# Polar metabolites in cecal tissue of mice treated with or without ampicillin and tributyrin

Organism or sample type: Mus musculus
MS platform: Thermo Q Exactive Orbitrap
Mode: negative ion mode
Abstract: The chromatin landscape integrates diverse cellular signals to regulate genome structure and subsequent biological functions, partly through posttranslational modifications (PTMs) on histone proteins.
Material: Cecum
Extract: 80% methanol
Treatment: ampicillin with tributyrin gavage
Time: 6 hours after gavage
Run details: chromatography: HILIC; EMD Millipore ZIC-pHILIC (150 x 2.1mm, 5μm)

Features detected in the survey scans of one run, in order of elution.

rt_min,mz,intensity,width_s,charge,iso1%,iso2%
2.69,124.052,2.8e5,7,-,-,-
2.69,122.036,2.7e5,9,-,-,-
2.69,148.052,2.6e5,11,-,-,-
2.69,163.063,2.5e5,7,-,-,-
2.69,186.078,2.5e5,11,-,-,-
2.69,107.025,2.5e5,13,-,-,-
2.69,138.067,2.4e5,9,-,-,-
2.69,108.057,2.4e5,7,-,-,-
2.69,105.046,2.4e5,9,-,-,-
2.69,66.010,2.2e5,7,-,-,-
2.69,95.025,2.2e5,13,-,-,-
2.69,134.072,2.0e5,7,-,-,-
2.69,81.046,1.9e5,7,-,-,-
2.69,90.010,1.9e5,7,-,-,-
2.69,172.063,1.9e5,7,-,-,-
2.69,107.038,1.9e5,7,-,-,-
2.69,144.057,1.8e5,7,-,-,-
2.69,108.020,1.8e5,7,-,-,-
2.69,116.025,1.6e5,7,-,-,-
2.69,149.047,1.5e5,7,-,-,-
2.69,146.072,1.5e5,7,-,-,-
2.69,175.062,1.4e5,7,-,-,-
2.69,104.026,1.4e5,7,-,-,-
2.69,198.079,1.4e5,7,-,-,-
2.69,161.083,1.3e5,7,-,-,-
2.69,162.067,1.3e5,7,-,-,-
2.69,135.068,1.3e5,7,-,-,-
2.69,69.009,1.3e5,9,-,-,-
2.69,177.078,1.2e5,7,-,-,-
2.69,162.079,1.2e5,5,-,-,-
2.69,98.036,1.1e5,13,-,-,-
2.69,174.078,1.1e5,7,-,-,-
2.69,67.030,9.7e4,7,-,-,-
2.69,160.063,9.5e4,7,-,-,-
2.69,189.078,9.1e4,7,-,-,-
2.69,158.047,9.1e4,5,-,-,-
2.69,152.035,9.0e4,13,-,-,-
2.69,117.021,8.8e4,7,-,-,-
2.69,213.089,8.4e4,13,-,-,-
2.69,212.094,8.4e4,7,-,-,-
2.69,94.041,8.2e4,5,-,-,-
2.69,184.063,8.0e4,7,-,-,-
2.69,94.005,7.8e4,9,-,-,-
2.69,225.090,7.6e4,7,-,-,-
2.69,135.031,7.6e4,11,-,-,-
2.69,260.107,7.4e4,9,-,-,-
2.69,183.067,7.4e4,7,-,-,-
2.69,210.078,7.2e4,7,-,-,-
2.69,146.036,7.0e4,7,-,-,-
2.69,119.036,6.9e4,5,-,-,-
2.69,119.025,6.9e4,5,-,-,-
2.69,79.030,6.6e4,5,-,-,-
2.69,166.062,6.3e4,13,-,-,-
2.69,152.047,6.1e4,11,-,-,-
2.69,173.047,6.0e4,7,-,-,-
2.69,84.029,6.0e4,23,-,-,-
2.69,243.196,5.8e4,13,-,-,-
2.69,164.083,5.7e4,7,-,-,-
2.69,140.047,5.5e4,7,-,-,-
2.69,134.895,5.4e4,20,-,-,-
2.69,123.020,5.3e4,9,-,-,-
2.69,164.047,5.0e4,22,-,-,-
2.69,249.091,4.4e4,7,-,-,-
2.69,113.036,4.4e4,27,-,-,-
2.69,487.328,1.0e5,18,-,-,-
2.69,614.455,9.3e4,13,-,-,-
2.69,623.381,6.9e4,16,-,-,-
2.69,666.400,6.0e4,13,-,-,-
2.69,695.565,5.0e4,13,-,-,-
2.69,858.678,4.6e4,13,-,-,-
2.72,221.082,2.9e5,9,-,-,-
2.72,274.124,1.5e5,11,-,-,-
2.72,96.009,1.1e5,32,-,-,-
2.72,143.071,1.1e5,18,-,-,-
2.72,136.017,8.4e4,9,-,-,-
2.72,284.133,5.9e4,9,-,-,-
2.72,206.028,5.3e4,9,-,-,-
2.72,122.025,4.2e4,31,-,-,-
2.72,347.071,4.2e4,9,-,-,-
2.72,616.471,4.1e5,14,1,42,-
2.72,773.582,2.7e5,18,1,39,-
2.72,775.597,1.9e5,18,-,-,-
2.72,687.544,1.4e5,13,1,45,-
2.72,576.362,1.3e5,14,-,-,-
2.72,856.662,9.9e4,20,-,-,-
2.72,701.561,6.0e4,9,-,-,-
2.72,667.533,5.2e4,11,-,-,-
2.72,649.429,5.2e4,16,-,-,-
2.72,469.365,4.3e4,9,-,-,-
2.75,155.108,1.7e5,14,-,-,-
2.75,144.046,1.5e5,9,-,-,-
2.75,144.992,1.2e5,9,-,-,-
2.75,719.535,2.1e5,13,1,39,-
2.75,762.548,1.6e5,13,-,-,-
2.75,492.243,1.4e5,11,1,30,-
2.75,735.530,8.8e4,9,-,-,-
2.75,552.275,7.5e4,9,-,-,-
2.75,820.515,5.7e4,7,-,-,-
2.75,455.211,5.6e4,7,-,-,-
2.75,823.534,5.5e4,9,-,-,-
2.75,447.348,5.2e4,7,-,-,-
2.75,463.343,4.7e4,13,-,-,-
2.75,615.460,4.2e4,7,-,-,-
2.78,187.098,3.3e5,9,-,-,-
2.78,253.108,2.4e5,9,-,-,-
2.78,169.087,1.8e5,9,-,-,-
2.78,333.008,1.4e5,7,-,-,-
2.78,200.093,1.3e5,13,-,-,-
2.78,185.118,1.1e5,12,-,-,-
2.78,61.008,9.5e4,9,-,-,-
2.78,118.030,9.1e4,7,-,-,-
2.78,141.067,4.3e4,9,-,-,-
2.78,439.187,3.0e5,9,1,29,-
2.78,463.265,1.8e5,9,-,-,-
2.78,546.393,1.7e5,5,-,-,-
2.78,650.441,1.1e5,9,-,-,-
2.78,638.401,1.0e5,18,-,-,-
2.78,498.381,8.6e4,7,-,-,-
2.78,776.602,8.1e4,7,-,-,-
2.78,668.451,7.1e4,7,-,-,-
2.78,666.435,6.8e4,7,-,-,-
2.78,475.767,4.5e4,7,-,-,-
2.81,241.039,3.3e5,9,-,-,-
2.81,173.118,1.9e5,9,-,-,-
2.81,177.092,1.6e5,7,-,-,-
2.81,220.062,1.5e5,9,-,-,-
2.81,380.129,1.3e5,9,-,-,-
2.81,171.114,1.2e5,9,-,-,-
2.81,433.333,1.1e5,9,-,-,-
2.81,202.091,1.1e5,7,-,-,-
2.81,262.124,1.1e5,9,-,-,-
2.81,146.025,7.4e4,9,-,-,-
2.81,256.101,6.9e4,11,-,-,-
2.81,338.197,4.9e4,31,-,-,-
2.81,351.218,4.8e4,12,-,-,-
2.81,199.134,4.6e4,22,-,-,-
2.81,463.284,4.7e5,11,-,-,-
2.81,510.289,4.0e5,11,1,31,-
2.81,461.250,3.5e5,9,2,64,-
2.81,470.349,3.5e5,9,-,-,-
2.81,624.425,3.1e5,11,-,-,-
2.81,462.257,3.1e5,9,2,59,-
2.81,518.361,2.2e5,5,-,-,-
2.84,141.092,3.2e5,7,-,-,-
2.84,168.030,2.9e5,9,-,-,-
2.84,279.614,1.6e5,9,-,-,-
2.84,72.986,1.5e5,11,-,-,-
2.84,164.021,1.3e5,7,-,-,-
2.84,329.190,1.1e5,7,-,-,-
2.84,234.114,1.0e5,7,-,-,-
2.84,274.112,7.9e4,7,-,-,-
2.84,201.113,7.8e4,14,-,-,-
2.84,229.108,7.6e4,9,-,-,-
2.84,125.097,7.5e4,7,-,-,-
2.84,103.040,6.7e4,9,-,-,-
2.84,286.622,6.5e4,9,-,-,-
2.84,211.098,6.3e4,9,-,-,-
2.84,153.092,6.2e4,9,-,-,-
2.84,287.223,5.6e4,7,-,-,-
2.84,215.165,5.1e4,9,-,-,-
2.84,227.129,4.9e4,9,-,-,-
2.84,93.010,4.8e4,9,-,-,-
2.84,215.129,4.5e4,9,-,-,-
2.84,383.244,4.4e4,9,-,-,-
2.84,503.299,4.7e5,9,-,-,-
2.84,586.316,4.6e5,7,-,-,-
2.84,604.326,4.3e5,11,-,-,-
2.84,590.348,4.2e5,7,1,42,-
2.84,522.356,3.8e5,9,-,-,-
2.84,596.393,3.7e5,9,-,-,-
2.84,479.337,3.5e5,9,-,-,-
2.84,531.300,3.5e5,7,-,-,-
2.84,552.367,3.5e5,9,-,-,-
2.84,621.363,3.1e5,7,-,-,-
2.84,645.495,3.1e5,7,-,-,-
2.84,511.275,2.9e5,7,-,-,-
2.84,438.271,2.8e5,9,-,-,-
2.84,582.378,2.7e5,9,-,-,-
2.84,461.289,2.5e5,9,-,-,-
2.84,444.333,2.2e5,9,-,-,-
2.84,628.326,2.2e5,9,-,-,-
2.84,448.174,2.2e5,7,-,-,-
2.84,592.362,1.9e5,11,-,-,-
2.84,490.331,1.9e5,9,-,-,-
2.84,552.332,1.7e5,7,-,-,-
2.84,461.328,1.6e5,7,-,-,-
2.84,493.316,1.4e5,5,-,-,-
2.87,207.060,4.7e5,7,1,14,-
2.87,154.087,4.4e5,7,-,-,-
2.87,436.283,4.0e5,9,1,26,-
2.87,328.162,3.5e5,7,2,34,-
2.87,297.134,3.4e5,7,-,-,-
2.87,255.088,3.3e5,7,2,25,-
2.87,329.233,3.2e5,9,1,25,-
2.87,172.098,3.1e5,7,-,-,-
2.87,131.071,3.0e5,7,-,-,-
2.87,204.124,3.0e5,5,-,-,-
2.87,200.129,3.0e5,7,-,-,-
2.87,236.093,2.9e5,7,-,-,-
2.87,157.087,2.8e5,7,-,-,-
